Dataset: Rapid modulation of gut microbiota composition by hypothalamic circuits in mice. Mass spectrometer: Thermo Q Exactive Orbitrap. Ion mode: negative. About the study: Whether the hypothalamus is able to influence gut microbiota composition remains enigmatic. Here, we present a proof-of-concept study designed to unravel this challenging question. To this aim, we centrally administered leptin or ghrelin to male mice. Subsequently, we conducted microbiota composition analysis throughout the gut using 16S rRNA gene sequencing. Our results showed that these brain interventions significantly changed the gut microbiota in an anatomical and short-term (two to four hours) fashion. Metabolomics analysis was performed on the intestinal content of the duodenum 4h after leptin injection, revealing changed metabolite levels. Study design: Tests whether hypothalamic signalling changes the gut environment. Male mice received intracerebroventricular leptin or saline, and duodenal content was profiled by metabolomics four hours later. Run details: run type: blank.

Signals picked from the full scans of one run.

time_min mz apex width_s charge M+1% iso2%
0.73 223.900 7.8e4 62 - - -
0.73 200.951 2.4e4 16 - - -
0.84 91.028 1.3e5 20 - - -
0.84 210.970 1.0e5 26 - - -
0.84 100.906 3.6e4 23 - - -
0.89 82.972 2.5e5 66 - - -
0.89 208.935 1.9e5 23 - - -
0.89 61.986 1.3e5 23 - - -
0.89 130.931 1.2e5 56 - - -
0.89 210.931 1.2e5 23 - - -
0.89 175.003 1.1e5 30 - - -
0.89 201.803 7.3e4 20 - - -
0.89 180.925 6.9e4 53 - - -
0.89 90.994 4.9e4 26 - - -
0.89 134.898 4.0e4 33 - - -
0.89 182.960 2.3e4 23 - - -
0.89 344.980 2.2e4 23 - - -
0.89 90.990 2.2e4 49 - - -
0.95 205.840 2.2e5 13 - - -
0.95 356.172 1.8e5 33 - - -
0.95 158.992 1.7e5 62 - - -
0.95 112.983 1.2e5 30 - - -
0.95 329.153 1.1e5 23 - - -
0.95 209.834 8.0e4 13 - - -
0.95 82.947 7.5e4 30 - - -
0.95 125.874 7.3e4 13 - - -
0.95 224.828 6.3e4 13 - - -
0.95 130.042 3.3e4 20 - - -
0.95 105.021 3.2e4 56 - - -
0.95 180.990 2.1e4 43 - - -
0.95 122.036 2.0e4 20 - - -
1.00 265.851 2.4e5 13 - - -
1.00 159.067 2.3e5 10 - - -
1.00 163.909 2.2e5 20 - - -
1.00 241.899 2.1e5 13 - - -
1.00 172.027 2.0e5 13 - - -
1.00 159.880 1.9e5 26 - - -
1.00 185.867 1.8e5 46 - - -
1.00 267.848 1.7e5 10 - - -
1.00 140.982 1.7e5 53 - - -
1.00 75.009 1.6e5 69 - - -
1.00 84.010 1.6e5 49 - - -
1.00 180.901 1.5e5 10 - - -
1.00 141.869 1.4e5 59 - - -
1.00 165.907 1.3e5 13 - - -
1.00 128.961 1.3e5 62 - - -
1.00 192.930 1.3e5 13 - - -
1.00 232.932 1.2e5 20 - - -
1.00 158.848 1.2e5 33 - - -
1.00 203.937 1.2e5 33 - - -
1.00 161.877 1.1e5 59 - - -
1.00 159.032 1.0e5 17 - - -
1.00 131.036 1.0e5 13 - - -
1.00 170.872 9.3e4 56 - - -
1.00 145.052 9.2e4 17 - - -
1.00 317.831 9.1e4 20 - - -
1.00 143.866 9.1e4 13 - - -
1.00 188.862 9.0e4 30 - - -
1.00 212.885 7.3e4 26 - - -
1.00 172.959 6.8e4 17 - - -
1.00 122.896 6.0e4 43 - - -
1.00 229.937 5.8e4 23 - - -
1.00 194.083 5.3e4 20 - - -
1.00 126.882 4.9e4 53 - - -
1.00 186.898 4.2e4 62 - - -
1.00 94.012 3.1e4 40 - - -
1.00 109.017 2.6e4 20 - - -
1.00 185.083 2.6e4 30 - - -
1.00 112.005 2.1e4 30 - - -
1.06 129.977 2.4e5 13 - - -
1.06 129.021 1.9e5 17 - - -
1.06 165.020 1.7e5 13 - - -
1.06 197.964 1.6e5 13 - - -
1.06 158.011 1.5e5 13 - - -
1.06 156.006 1.3e5 76 - - -
1.06 115.005 1.3e5 13 - - -
1.06 138.972 8.3e4 66 - - -
1.06 186.865 7.0e4 20 - - -
1.06 229.916 5.1e4 20 - - -
1.06 91.015 4.3e4 36 - - -
1.06 240.902 3.1e4 13 - - -
1.11 137.000 1.3e5 13 - - -
1.11 247.917 9.9e4 20 - - -
1.11 153.032 8.8e4 23 - - -
1.11 164.995 5.2e4 40 - - -
1.11 246.907 2.8e4 16 - - -
1.17 175.982 2.3e5 20 - - -
1.17 138.021 2.2e5 13 - - -
1.17 121.031 1.5e5 16 - - -
1.17 339.928 1.0e5 16 - - -
1.17 159.973 8.7e4 20 - - -
1.17 356.942 8.5e4 16 - - -
1.17 164.939 8.3e4 20 - - -
1.17 279.960 7.2e4 20 - - -
1.17 140.011 6.0e4 46 - - -
1.17 90.010 5.0e4 20 - - -
1.17 203.979 3.7e4 16 - - -
1.17 207.988 2.7e4 16 - - -
1.17 179.022 2.0e4 26 - - -
1.22 118.017 1.8e5 23 - - -
1.22 109.042 1.4e5 20 - - -
1.22 142.925 1.1e5 20 - - -
1.22 136.993 1.0e5 16 - - -
1.22 140.000 7.4e4 33 - - -
1.22 133.993 7.1e4 16 - - -
1.22 273.076 6.4e4 16 - - -
1.22 388.969 5.3e4 13 - - -
1.22 137.012 4.7e4 26 - - -
1.22 197.045 4.6e4 49 - - -
1.22 241.973 4.5e4 16 - - -
1.22 131.011 4.2e4 26 - - -
1.22 514.283 3.4e4 16 - - -
1.22 68.014 3.2e4 318 - - -
1.22 191.108 3.0e4 62 - - -
1.22 123.021 2.8e4 17 - - -
1.22 160.937 2.7e4 17 - - -
1.22 62.002 2.7e4 20 - - -
1.28 110.977 1.7e5 16 - - -
1.28 168.982 1.1e5 20 - - -
1.28 137.988 4.3e4 16 - - -
1.33 182.923 2.2e5 26 - - -
1.33 113.026 1.5e5 23 - - -
1.33 131.073 1.5e5 16 - - -
1.33 123.936 8.7e4 20 - - -
1.33 121.042 5.5e4 55 - - -
1.33 132.022 4.1e4 13 - - -
1.39 165.032 1.8e5 26 - - -
1.39 90.982 1.4e5 10 - - -
1.39 135.021 1.2e5 20 - - -
1.39 108.937 6.1e4 49 - - -
1.39 163.027 5.4e4 104 - - -
1.44 101.935 2.4e5 16 - - -
1.44 99.927 2.4e5 13 - - -
1.44 191.010 2.3e5 20 - - -
1.44 173.083 2.3e5 13 - - -
1.44 142.930 2.0e5 16 - - -
1.44 173.830 1.9e5 26 - - -
1.44 118.925 1.9e5 13 - - -
1.44 135.896 1.7e5 20 - - -
1.44 154.046 1.4e5 10 - - -
1.44 132.925 1.4e5 16 - - -
1.44 116.922 1.0e5 20 - - -
1.44 125.001 1.0e5 29 - - -
1.44 177.904 8.6e4 29 - - -
1.44 229.013 7.6e4 13 - - -
1.44 174.935 7.5e4 16 - - -
1.44 132.901 7.4e4 20 - - -
1.44 187.026 5.3e4 23 - - -
1.44 154.933 4.7e4 20 - - -
1.44 137.893 4.4e4 84 - - -
1.44 123.903 4.1e4 33 - - -
1.44 90.991 4.0e4 29 - - -
1.44 262.976 3.2e4 39 - - -
1.44 217.854 2.9e4 29 - - -
1.50 160.898 1.8e5 10 - - -
1.50 127.016 1.7e5 13 - - -
1.50 183.011 1.6e5 16 - - -
1.50 162.895 1.6e5 26 - - -
1.50 110.001 1.5e5 23 - - -
1.50 84.010 1.4e5 120 - - -
1.50 120.903 1.1e5 26 - - -
1.50 226.979 9.6e4 29 - - -
1.50 188.011 8.8e4 19 - - -
1.50 215.056 8.5e4 23 - - -
1.50 201.078 7.9e4 20 - - -
1.50 178.027 7.6e4 13 - - -
1.50 171.031 7.1e4 19 - - -
1.50 151.016 6.8e4 26 - - -
1.50 115.016 6.3e4 42 - - -
1.50 127.041 4.8e4 29 - - -
1.50 161.011 4.6e4 26 - - -
1.50 188.983 3.7e4 29 - - -
1.55 172.027 1.5e5 10 - - -
1.55 185.046 9.6e4 20 - - -
1.55 167.012 9.3e4 23 - - -
1.55 396.146 6.1e4 49 - - -
1.55 212.980 5.0e4 29 - - -
1.61 156.006 2.4e5 10 - - -
1.61 320.099 1.5e5 10 - - -
1.61 175.062 7.8e4 52 - - -
1.61 222.903 3.6e4 78 - - -
1.61 232.046 3.3e4 23 - - -
1.61 191.930 3.2e4 78 - - -
1.61 90.987 3.2e4 39 - - -
1.71 180.034 2.2e5 13 - - -
1.71 316.890 3.5e4 71 - - -
1.77 273.020 2.0e5 45 - - -
1.77 71.014 2.0e5 16 - - -
1.77 188.950 1.2e5 32 - - -
1.77 157.013 1.1e5 36 - - -
1.77 189.078 5.1e4 39 - - -
1.77 90.028 3.7e4 42 - - -
1.77 166.055 3.1e4 16 - - -
1.77 329.153 3.1e4 55 - - -
1.77 170.055 3.0e4 120 - - -
1.77 267.021 2.7e4 29 - - -
1.77 91.019 2.6e4 75 - - -
1.77 166.909 2.2e4 39 - - -
1.77 90.991 2.1e4 16 - - -
1.82 91.028 1.4e5 52 - - -
